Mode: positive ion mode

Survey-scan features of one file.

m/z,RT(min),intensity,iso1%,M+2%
645.602,16.14,2.0e1,-,-
556.585,16.15,2.4e1,-,-
657.622,16.15,1.8e1,-,-
523.513,16.15,1.7e1,-,-
697.652,16.15,1.4e1,-,-
557.491,16.15,1.3e1,-,-
614.570,16.16,3.9e1,-,-
658.632,16.16,3.6e1,-,-
619.609,16.16,3.1e1,-,-
484.488,16.16,2.6e1,-,-
498.507,16.16,2.2e1,-,-
563.539,16.17,2.8e1,-,-
663.665,16.17,2.7e1,-,-
704.709,16.17,2.2e1,-,-
670.633,16.17,2.2e1,-,-
482.478,16.17,2.1e1,-,-
186.157,16.17,1.3e1,-,-
519.460,16.17,1.1e1,-,-
515.548,16.17,1.0e1,-,-
102.096,16.17,8.5e0,-,-
631.598,16.18,2.0e1,-,-
182.189,16.18,1.7e1,-,-
528.550,16.18,1.7e1,-,-
197.983,16.18,8.1e0,-,-
634.636,16.19,4.6e1,-,-
593.593,16.19,3.5e1,-,-
570.599,16.19,2.3e1,-,-
677.693,16.19,2.0e1,-,-
557.587,16.19,1.2e1,-,-
616.584,16.19,4.7e1,-,-
669.596,16.19,1.3e1,-,-
419.314,16.19,1.1e1,-,-
149.937,16.19,9.1e0,-,-
591.574,16.20,3.0e1,-,-
492.459,16.20,2.0e1,-,-
716.724,16.20,1.8e1,-,-
149.024,16.20,1.0e1,-,-
605.596,16.21,3.1e1,-,-
512.520,16.21,3.1e1,-,-
102.077,16.21,1.2e1,-,-
678.696,16.22,3.1e1,-,-
635.639,16.22,3.0e1,-,-
623.647,16.22,2.7e1,-,-
633.623,16.22,2.6e1,-,-
541.550,16.22,2.5e1,-,-
621.436,16.22,2.5e1,-,-
533.492,16.22,1.6e1,-,-
499.512,16.22,1.4e1,-,-
660.652,16.23,4.1e1,-,-
510.507,16.23,3.3e1,-,-
553.552,16.23,3.3e1,-,-
265.968,16.23,2.9e1,-,-
558.502,16.23,2.9e1,41,-
572.526,16.23,2.5e1,-,-
625.645,16.23,2.3e1,-,-
217.107,16.23,1.7e1,-,-
507.489,16.23,1.1e1,-,-
655.609,16.23,9.1e0,-,-
666.685,16.24,2.8e1,-,-
509.492,16.24,1.8e1,-,-
170.096,16.24,1.7e1,-,-
443.343,16.24,1.6e1,-,-
513.532,16.24,1.5e1,-,-
184.990,16.24,4.4e1,-,-
441.311,16.24,3.6e1,-,-
494.459,16.24,2.0e1,-,-
471.337,16.24,1.7e1,-,-
635.152,16.24,1.6e1,-,-
182.195,16.24,1.3e1,-,-
341.263,16.24,9.1e0,-,-
767.471,16.24,8.1e0,-,-
273.169,16.25,3.4e1,-,-
226.954,16.25,3.2e1,-,-
621.606,16.25,3.0e1,-,-
577.557,16.25,3.0e1,-,-
158.965,16.25,2.9e1,-,-
186.981,16.25,2.8e1,-,-
670.620,16.25,2.2e1,59,-
487.344,16.25,1.2e1,-,-
652.667,16.26,4.3e1,-,-
628.591,16.26,3.5e1,-,-
609.625,16.26,3.1e1,-,-
656.624,16.26,2.8e1,-,-
215.125,16.26,2.7e1,-,-
611.646,16.26,2.4e1,-,-
665.675,16.26,2.1e1,-,-
142.988,16.26,1.7e1,-,-
497.494,16.26,1.3e1,-,-
486.369,16.26,1.1e1,-,-
521.496,16.27,1.6e1,-,-
523.521,16.27,1.1e1,-,-
676.681,16.28,4.1e1,-,-
631.609,16.28,1.7e1,-,-
669.610,16.28,1.6e1,-,-
173.082,16.28,8.1e0,-,-
146.982,16.29,4.3e1,-,-
560.526,16.29,3.6e1,-,-
182.970,16.29,2.9e1,-,-
586.549,16.29,2.5e1,-,-
645.616,16.29,2.1e1,-,-
507.477,16.29,1.3e1,-,-
716.715,16.29,1.3e1,-,-
613.639,16.29,1.0e1,-,-
574.541,16.30,4.0e1,-,-
581.586,16.30,3.6e1,-,-
522.507,16.30,3.0e1,-,-
600.547,16.30,2.7e1,-,-
621.444,16.30,2.6e1,-,-
215.130,16.30,2.6e1,-,-
732.746,16.30,1.4e1,-,-
102.096,16.30,1.0e1,-,-
536.521,16.30,4.3e1,-,-
524.527,16.30,3.4e1,-,-
413.271,16.30,3.0e1,-,-
614.580,16.30,2.9e1,-,-
546.502,16.30,2.5e1,-,-
679.705,16.30,1.3e1,-,-
406.333,16.30,1.2e1,-,-
414.282,16.30,1.1e1,-,-
680.698,16.31,3.1e1,-,-
591.567,16.31,3.0e1,-,-
670.637,16.31,2.1e1,-,-
637.662,16.31,2.1e1,-,-
598.649,16.31,1.5e1,-,-
486.504,16.31,1.3e1,-,-
507.289,16.31,1.2e1,-,-
236.986,16.31,8.1e0,-,-
526.542,16.32,3.0e1,-,-
647.638,16.32,2.5e1,-,-
506.472,16.32,2.4e1,-,-
690.692,16.32,2.4e1,-,-
612.567,16.32,2.1e1,-,-
728.720,16.32,2.0e1,-,-
675.669,16.32,1.9e1,-,-
720.736,16.32,1.2e1,-,-
541.447,16.32,1.1e1,-,-
112.086,16.32,8.6e0,-,-
648.642,16.33,4.5e1,-,-
602.575,16.33,3.9e1,-,-
265.968,16.33,3.2e1,-,-
666.694,16.33,2.8e1,-,-
542.568,16.33,2.1e1,-,-
611.626,16.33,1.7e1,-,-
518.459,16.33,1.6e1,-,-
697.640,16.33,8.1e0,-,-
650.670,16.34,4.8e1,-,-
563.542,16.34,2.6e1,-,-
223.991,16.34,1.9e1,-,-
487.358,16.34,1.9e1,-,-
654.690,16.34,1.4e1,-,-
136.020,16.34,1.3e1,-,-
705.729,16.34,1.0e1,-,-
662.660,16.35,4.4e1,-,-
619.599,16.35,2.9e1,-,-
551.542,16.35,2.8e1,-,-
652.678,16.35,2.8e1,-,-
532.489,16.35,1.9e1,-,-
671.644,16.35,1.8e1,-,-
519.474,16.35,1.5e1,-,-
730.709,16.35,1.4e1,-,-
500.524,16.35,1.2e1,-,-
304.297,16.35,9.1e0,-,-
672.656,16.35,2.7e1,-,-
525.515,16.35,2.3e1,-,-
702.702,16.35,2.2e1,-,-
485.352,16.35,1.9e1,-,-
636.639,16.36,4.8e1,-,-
621.618,16.36,4.0e1,-,-
595.603,16.36,3.5e1,-,-
441.304,16.36,3.4e1,-,-
663.673,16.36,2.5e1,-,-
141.988,16.36,1.7e1,-,-
359.245,16.36,1.3e1,-,-
430.909,16.36,1.3e1,-,-
482.473,16.36,1.2e1,-,-
170.098,16.36,1.0e1,-,-
648.650,16.37,3.9e1,-,-
624.646,16.37,3.7e1,54,-
605.592,16.37,2.8e1,-,-
691.697,16.37,1.8e1,-,-
547.496,16.37,1.3e1,-,-
105.958,16.37,1.1e1,-,-
672.646,16.38,3.1e1,-,-
676.669,16.38,2.8e1,-,-
561.522,16.38,2.2e1,-,-
527.549,16.38,1.6e1,-,-
524.518,16.39,4.6e1,-,-
579.571,16.39,3.1e1,-,-
716.714,16.39,2.1e1,-,-
653.679,16.39,2.0e1,-,-
521.497,16.39,1.9e1,-,-
186.153,16.39,1.4e1,-,-
147.934,16.39,1.3e1,-,-
667.709,16.39,1.3e1,-,-
217.104,16.39,1.2e1,-,-
573.537,16.39,1.1e1,-,-
612.184,16.40,4.4e1,60,-
100.511,16.40,2.7e1,-,-
598.632,16.40,1.9e1,-,-
304.973,16.40,1.6e1,-,-
